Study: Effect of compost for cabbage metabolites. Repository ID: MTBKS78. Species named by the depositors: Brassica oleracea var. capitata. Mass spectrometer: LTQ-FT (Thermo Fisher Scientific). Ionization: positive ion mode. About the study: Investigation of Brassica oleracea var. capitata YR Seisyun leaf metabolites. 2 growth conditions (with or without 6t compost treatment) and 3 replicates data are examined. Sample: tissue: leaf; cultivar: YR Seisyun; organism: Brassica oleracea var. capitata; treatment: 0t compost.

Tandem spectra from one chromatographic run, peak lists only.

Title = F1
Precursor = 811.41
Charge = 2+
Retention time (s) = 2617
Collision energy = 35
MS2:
736.90	100
680.50	56
736.29	41
737.52	35
679.82	27
788.22	25
1165.52	23
1164.53	17
722.74	15
666.16	14
793.27	12
788.94	11
793.92	10
1066.58	9

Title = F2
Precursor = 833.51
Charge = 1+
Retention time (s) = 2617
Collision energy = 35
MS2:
747.51	100
815.53	77
810.62	37
573.60	37
809.67	31
317.21	30
670.56	28
551.31	21
751.75	17
801.32	17
814.80	16
523.35	14
826.87	14
754.05	13

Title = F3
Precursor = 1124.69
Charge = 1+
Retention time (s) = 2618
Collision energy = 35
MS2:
1066.60	100
1065.62	89
1106.64	24
1105.69	22
995.66	7
994.57	7
1095.67	4
1096.64	4
1038.79	4
1037.69	3
863.46	3
898.62	2

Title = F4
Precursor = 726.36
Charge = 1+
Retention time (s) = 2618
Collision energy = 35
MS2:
627.42	100
613.32	88
609.35	48
707.20	34
708.30	29
614.41	25
287.30	18
631.85	16
628.81	15
597.62	14
456.22	14
596.29	13
709.17	13
587.30	12

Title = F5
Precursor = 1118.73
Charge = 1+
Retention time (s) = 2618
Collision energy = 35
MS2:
1091.55	100
1102.71	99
782.54	61
754.82	59
799.87	47
1089.85	44
763.58	42
1008.47	30
621.63	29
636.34	22
602.22	18
1100.54	16
1021.75	13
876.31	13

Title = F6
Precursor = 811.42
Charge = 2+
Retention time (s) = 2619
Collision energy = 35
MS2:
736.70	100
680.08	38
737.52	16
1164.57	15
680.95	15
722.69	14
1165.53	12
666.10	12
788.59	11
787.85	8
1065.45	7
1222.56	7
801.78	6
793.22	5

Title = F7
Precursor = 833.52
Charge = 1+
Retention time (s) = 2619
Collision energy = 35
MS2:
747.46	100
809.81	60
573.46	49
815.74	45
702.30	34
814.85	27
523.39	26
721.18	23
808.99	22
720.22	20
758.72	20
801.35	20
735.49	18
317.35	18

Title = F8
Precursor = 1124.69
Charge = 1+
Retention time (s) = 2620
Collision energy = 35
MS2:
1065.60	100
1066.63	95
1105.75	26
1106.76	20
994.56	8
995.63	6
1037.64	4
1096.71	3
1095.62	3
1038.65	3
863.43	3
864.56	2

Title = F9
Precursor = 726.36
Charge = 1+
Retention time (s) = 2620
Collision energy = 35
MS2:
613.41	100
627.28	50
707.20	36
609.47	20
608.78	14
469.26	12
644.93	11
593.54	9
595.48	8
631.48	8
491.20	7
445.19	7
363.25	6
603.13	6

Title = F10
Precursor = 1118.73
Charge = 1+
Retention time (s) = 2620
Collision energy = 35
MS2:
1059.73	100
846.61	72
706.47	65
1049.65	61
928.94	55
1091.73	53
715.41	53
1073.34	41
732.54	31

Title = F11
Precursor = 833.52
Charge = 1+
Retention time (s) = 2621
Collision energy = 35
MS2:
814.38	100
747.17	98
815.69	95
573.31	92
809.38	74
555.31	73
702.91	70
317.26	59
810.25	58
751.24	50
759.06	49
670.57	46
701.04	46
525.45	44

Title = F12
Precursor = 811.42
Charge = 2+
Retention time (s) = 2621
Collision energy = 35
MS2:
736.61	100
680.09	53
737.44	20
1164.58	15
788.58	13
723.11	9
681.05	9
1165.58	9
793.25	9
1065.51	8
787.82	8
666.57	6
665.81	6
1221.55	6

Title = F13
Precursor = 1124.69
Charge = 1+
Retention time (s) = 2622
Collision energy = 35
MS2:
1065.66	100
1066.62	99
1106.63	28
1105.67	25
994.52	8
995.67	7
1038.70	4
1096.64	4
1095.63	3
1037.61	3
863.57	3
898.59	3

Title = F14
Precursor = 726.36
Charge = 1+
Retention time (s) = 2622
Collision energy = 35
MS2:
613.49	100
627.39	56
707.37	49
609.18	28
690.33	25
614.56	19
628.44	16
413.28	14
708.68	11
637.51	11
595.27	11
545.25	11
258.12	9
473.31	9

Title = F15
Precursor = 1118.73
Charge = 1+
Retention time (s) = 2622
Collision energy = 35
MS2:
573.95	100
588.81	93
987.67	62
1091.58	59
729.28	55
763.27	45
1021.59	39
722.33	36
718.24	24

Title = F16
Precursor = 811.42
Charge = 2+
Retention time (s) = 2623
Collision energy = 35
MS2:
736.64	100
680.14	41
737.48	26
788.22	17
1164.58	12
666.58	11
1165.62	11
722.67	11
680.93	10
793.59	7
1065.41	7
1222.64	6
1221.65	5
1066.47	5

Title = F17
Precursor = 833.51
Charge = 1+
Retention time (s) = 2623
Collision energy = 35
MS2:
810.36	100
747.13	58
815.29	55
808.61	42
573.22	39
589.26	38
814.43	29
747.87	28
797.42	28
523.27	26
735.31	24
670.54	21
555.21	21
317.12	20

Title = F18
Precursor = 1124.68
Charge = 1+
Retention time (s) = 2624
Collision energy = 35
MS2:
1065.68	100
1066.66	92
1106.68	25
1105.67	24
994.61	7
995.64	7
1095.58	4
1037.69	3
1038.70	3
1096.66	3

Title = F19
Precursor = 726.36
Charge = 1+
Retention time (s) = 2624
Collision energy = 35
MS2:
613.39	100
707.42	38
614.48	35
627.61	27
609.57	25
628.53	19
626.99	19
708.34	18
585.45	18
428.40	17
608.92	17
302.57	15
596.38	15
500.97	14

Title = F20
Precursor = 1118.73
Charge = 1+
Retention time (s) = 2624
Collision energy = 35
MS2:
1091.66	100
1100.88	56
485.32	30
849.47	23
1101.90	23
799.65	22
668.73	22
877.37	20
726.36	20
561.32	18
346.30	17
785.34	15
667.55	14
1007.61	14

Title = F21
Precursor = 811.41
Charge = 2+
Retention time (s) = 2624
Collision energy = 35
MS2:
736.67	100
680.12	42
737.43	23
1165.58	17
788.28	16
666.17	11
680.99	10
723.04	10
1164.59	9
794.26	8
1066.59	6
1222.56	6
1065.51	5
722.34	4

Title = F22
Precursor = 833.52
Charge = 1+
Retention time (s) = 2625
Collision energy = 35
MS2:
809.51	100
573.46	81
747.44	75
815.66	51
793.22	50
745.24	42
523.39	41
752.95	39
814.99	39
737.86	34
808.50	34
810.46	32
816.31	28
688.68	27

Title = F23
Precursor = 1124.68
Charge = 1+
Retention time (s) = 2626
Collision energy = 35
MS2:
1065.69	100
1066.63	96
1106.64	24
1105.70	22
994.53	7
995.61	7
1096.64	4
1095.64	3
1037.65	3
863.46	3
1038.78	2
898.62	2

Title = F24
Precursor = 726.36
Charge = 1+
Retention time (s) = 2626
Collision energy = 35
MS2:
613.39	100
707.34	65
627.46	27
609.34	21
591.69	17
708.39	15
371.21	12
611.72	10
608.50	9
614.37	9
640.25	8
561.84	8
637.61	7
585.32	6

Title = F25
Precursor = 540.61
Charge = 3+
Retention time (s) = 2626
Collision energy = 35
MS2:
522.67	100
362.12	45
481.90	42
448.24	38
409.86	34
484.22	32
807.82	29
602.79	29
495.18	24
469.34	21
287.04	19
512.08	18
441.42	18
270.30	17

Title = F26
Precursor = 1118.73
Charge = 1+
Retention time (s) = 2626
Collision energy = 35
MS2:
1075.49	100
1091.16	96
848.48	91
1091.91	90
674.16	89
910.26	68
877.49	53
636.17	41
747.42	39
875.64	34
948.96	32
564.60	30
1008.98	27
962.46	25

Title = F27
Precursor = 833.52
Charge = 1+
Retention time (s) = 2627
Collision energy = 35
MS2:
573.46	100
815.24	85
809.39	46
810.68	45
670.57	43
747.60	41
317.34	40
560.56	38
551.60	34
721.93	32
679.08	31
427.37	29
590.00	27
671.42	25

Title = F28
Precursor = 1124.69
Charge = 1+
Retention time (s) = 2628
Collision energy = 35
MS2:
1065.69	100
1066.65	95
1106.67	25
1105.66	22
994.63	8
995.65	7
1037.72	4
1096.65	4
1038.67	3
1095.67	3
863.57	2
864.52	2

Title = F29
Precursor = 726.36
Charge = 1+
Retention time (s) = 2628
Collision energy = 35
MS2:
613.36	100
627.39	52
609.49	48
707.29	32
520.41	17
628.52	17
610.88	13
614.28	11
333.58	10
708.30	9
371.42	9
466.32	9
521.71	8
445.03	8

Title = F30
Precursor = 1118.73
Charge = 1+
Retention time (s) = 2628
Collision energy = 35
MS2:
849.18	100
1008.60	74
753.45	45
1092.03	37
866.81	33
876.44	32
877.76	17
1052.61	15
339.25	10
916.88	10
956.54	10
994.25	10
665.48	8

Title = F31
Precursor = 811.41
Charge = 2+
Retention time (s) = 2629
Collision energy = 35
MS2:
736.59	100
680.14	47
737.46	20
1164.55	15
666.13	14
722.64	12
1165.57	12
787.86	12
680.97	9
1065.47	8
788.47	7
793.21	7
1221.65	7
801.71	6

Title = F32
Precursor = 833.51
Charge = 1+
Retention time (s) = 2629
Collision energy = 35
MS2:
573.31	100
815.58	85
809.77	84
747.47	66
789.43	38
649.31	35
746.05	34
519.40	31
814.24	30
554.99	26
551.51	26
735.11	23
521.97	21
553.39	20

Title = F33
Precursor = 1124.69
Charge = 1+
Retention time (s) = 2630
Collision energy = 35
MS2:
1066.65	100
1065.67	88
1106.67	27
1105.72	19
995.63	6
994.66	6
1038.73	3
1095.58	3
1096.66	3
1037.58	3
863.45	2

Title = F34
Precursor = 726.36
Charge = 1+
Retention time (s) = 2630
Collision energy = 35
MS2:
613.28	100
627.44	47
608.41	23
609.38	23
614.46	18
707.18	15
628.62	13
694.43	10
697.56	9
679.34	8
465.21	8
597.64	8
300.20	8
457.32	8

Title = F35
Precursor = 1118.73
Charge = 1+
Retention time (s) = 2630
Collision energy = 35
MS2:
1091.81	100
928.89	93
648.69	66
955.16	54
413.22	28
892.74	24
700.81	23
657.33	20
668.83	19
779.56	18
1046.04	17
649.45	14
583.41	11
601.92	11

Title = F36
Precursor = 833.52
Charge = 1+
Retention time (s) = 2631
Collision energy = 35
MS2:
573.49	100
809.81	41
814.67	37
317.20	33
670.56	33
577.35	32
787.42	27
585.81	27
548.18	25
735.61	24
815.47	23
721.52	21
482.68	21
812.11	20

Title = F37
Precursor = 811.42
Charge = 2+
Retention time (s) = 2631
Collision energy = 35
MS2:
736.60	100
680.11	49
737.48	22
1164.54	16
788.58	14
1165.60	13
666.12	11
681.00	9
722.98	8
1065.49	6
1221.57	6
787.87	6
1066.50	6
794.13	6

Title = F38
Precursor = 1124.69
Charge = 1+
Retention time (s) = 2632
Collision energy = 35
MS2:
1066.59	100
1065.57	46
1106.64	26
1105.66	12
995.61	8
1038.73	4
994.57	4
1096.63	3
863.45	2

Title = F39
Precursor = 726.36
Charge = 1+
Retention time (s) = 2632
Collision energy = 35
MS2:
613.44	100
627.55	41
608.24	20
609.45	16
707.11	10
614.47	9
596.63	7
632.68	5
628.49	4
360.35	4
626.55	4
708.36	4
427.20	4
351.02	3

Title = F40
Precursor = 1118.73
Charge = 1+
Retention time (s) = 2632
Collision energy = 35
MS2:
877.55	100
1091.91	100
1005.87	52
1075.57	43
1033.77	43
902.60	39
1008.47	38
983.63	34
1028.81	31
648.14	30
795.32	28
749.60	25
887.57	24
736.28	21

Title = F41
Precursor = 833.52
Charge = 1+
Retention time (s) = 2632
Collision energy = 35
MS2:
809.81	100
815.56	72
573.45	52
670.44	48
747.59	31
769.90	27
759.26	25
746.93	25
806.26	23
595.00	23
719.39	22
555.30	21
808.24	20
317.46	16

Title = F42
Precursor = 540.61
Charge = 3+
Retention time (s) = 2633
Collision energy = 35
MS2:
522.45	100
447.07	91
807.40	87
453.55	81
466.18	76
462.28	71
345.52	67
448.39	61
398.35	61
441.21	52
680.41	51
404.95	46
408.17	43
322.24	43

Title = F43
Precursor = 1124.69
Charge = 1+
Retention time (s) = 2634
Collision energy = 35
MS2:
1066.66	100
1065.68	90
1106.64	30
1105.65	17
994.61	7
995.58	7
1096.67	5
1038.76	4
1037.68	3
1095.62	3
863.61	3
898.41	2
1067.57	2

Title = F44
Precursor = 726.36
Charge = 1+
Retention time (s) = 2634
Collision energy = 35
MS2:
613.50	100
627.47	39
608.33	22
707.44	21
595.30	17
609.51	15
708.30	14
279.06	13
553.70	10
278.31	9
454.82	8
514.86	8
614.44	8
697.57	8

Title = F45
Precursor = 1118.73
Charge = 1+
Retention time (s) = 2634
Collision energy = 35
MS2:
1101.72	100
1008.62	97
962.80	94
763.38	69
916.77	68
992.46	60
722.70	59
948.44	56
1000.02	56
761.76	49
1091.75	44
773.24	44
1022.20	39
767.44	37

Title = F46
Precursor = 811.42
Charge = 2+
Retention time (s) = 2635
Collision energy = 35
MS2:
736.65	100
680.12	49
788.14	16
737.55	15
1164.60	14
722.69	13
666.14	12
1165.62	12
680.96	10
793.57	7
1065.52	6
1222.51	6
727.81	5
1221.60	5

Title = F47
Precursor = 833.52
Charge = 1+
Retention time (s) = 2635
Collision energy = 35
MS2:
809.73	100
573.50	84
815.54	68
808.56	37
554.80	37
810.38	36
317.17	34
702.58	29
670.34	29
653.12	27
747.54	23
820.53	20
753.30	18
692.40	18

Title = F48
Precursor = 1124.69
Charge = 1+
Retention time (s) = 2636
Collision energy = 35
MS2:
1066.68	100
1065.79	65
1106.72	26
1105.79	14
995.66	6
1096.74	5
994.54	4
1038.77	4

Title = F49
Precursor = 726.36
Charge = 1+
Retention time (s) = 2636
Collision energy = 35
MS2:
613.36	100
627.59	52
609.62	22
707.55	18
628.41	18
608.23	14
682.37	11
596.65	9
708.53	9
681.46	9
315.28	8
626.82	8
213.31	6
499.51	6

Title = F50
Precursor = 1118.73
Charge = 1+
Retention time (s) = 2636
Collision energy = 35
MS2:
910.60	100
1049.36	88
732.42	87
1017.32	85
1075.50	73
1008.73	67
475.25	66
1007.18	65
1091.77	61
828.93	55
816.72	55
1089.63	54
1090.76	47
781.54	37

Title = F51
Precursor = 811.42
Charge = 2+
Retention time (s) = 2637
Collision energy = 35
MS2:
736.64	100
680.11	48
737.57	27
788.64	18
1165.59	16
680.99	14
1164.56	14
723.15	9
787.92	9
722.45	7
666.38	7
1065.45	6
1221.61	6
793.90	6

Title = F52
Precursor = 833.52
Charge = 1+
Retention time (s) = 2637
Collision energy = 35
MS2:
573.41	100
809.78	88
317.14	39
759.70	36
577.47	31
497.23	28
815.40	27
635.97	27
664.75	25
814.45	22
705.49	21
669.53	21
747.52	19
689.23	18

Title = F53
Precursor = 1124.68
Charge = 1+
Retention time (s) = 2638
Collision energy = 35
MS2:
1066.64	100
1065.61	84
1106.66	23
1105.68	19
995.69	7
994.58	7
1038.64	4
1095.75	4
1096.72	3
1037.64	3
864.54	2

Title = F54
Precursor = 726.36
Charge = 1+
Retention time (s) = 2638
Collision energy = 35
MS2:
613.46	100
627.37	95
609.40	48
707.61	32
612.79	24
614.26	22
367.35	22
429.43	19
487.18	16
608.23	15
485.47	13
552.80	13
708.51	12
529.38	11

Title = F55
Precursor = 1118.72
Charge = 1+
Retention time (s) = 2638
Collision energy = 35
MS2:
1090.50	100
1074.23	55
804.47	54
1061.44	49
775.51	41
1008.12	38
1008.73	38
948.89	36
1075.21	36
447.41	30
983.54	23
877.00	23
987.48	16
962.76	16

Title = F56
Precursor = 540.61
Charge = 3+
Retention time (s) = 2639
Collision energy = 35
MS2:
522.34	100
292.40	76
523.55	55
451.38	54
513.81	51
327.20	49
472.34	48
418.26	47
491.40	43
525.07	41
227.26	41
468.09	40
471.73	39
341.11	36

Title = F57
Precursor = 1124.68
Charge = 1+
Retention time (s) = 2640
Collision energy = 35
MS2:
1065.69	100
1066.64	85
1105.68	22
1106.71	22
994.59	7
995.66	6
1037.65	3
1095.69	3
1038.65	3
1096.77	3
863.48	2

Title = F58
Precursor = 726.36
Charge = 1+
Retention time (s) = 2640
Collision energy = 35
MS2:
613.37	100
627.36	36
708.42	32
609.42	15
614.58	11
707.15	10
608.74	10
690.43	9
351.14	8
628.42	7
591.87	7
352.62	6
333.25	6
689.52	6

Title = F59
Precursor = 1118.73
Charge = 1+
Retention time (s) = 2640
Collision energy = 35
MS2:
509.30	100
1074.81	90
486.24	78
955.46	76
682.61	74
523.98	67
763.77	63
637.54	36
781.68	31
663.94	26
358.51	24
895.88	24
485.06	18
606.78	18

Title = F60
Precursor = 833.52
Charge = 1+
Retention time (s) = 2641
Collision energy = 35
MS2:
573.52	100
809.85	49
815.29	49
595.44	33
317.04	26
609.39	25
810.85	22
554.39	21
704.86	21
734.63	20
505.39	20
759.81	19
735.39	19
523.32	18
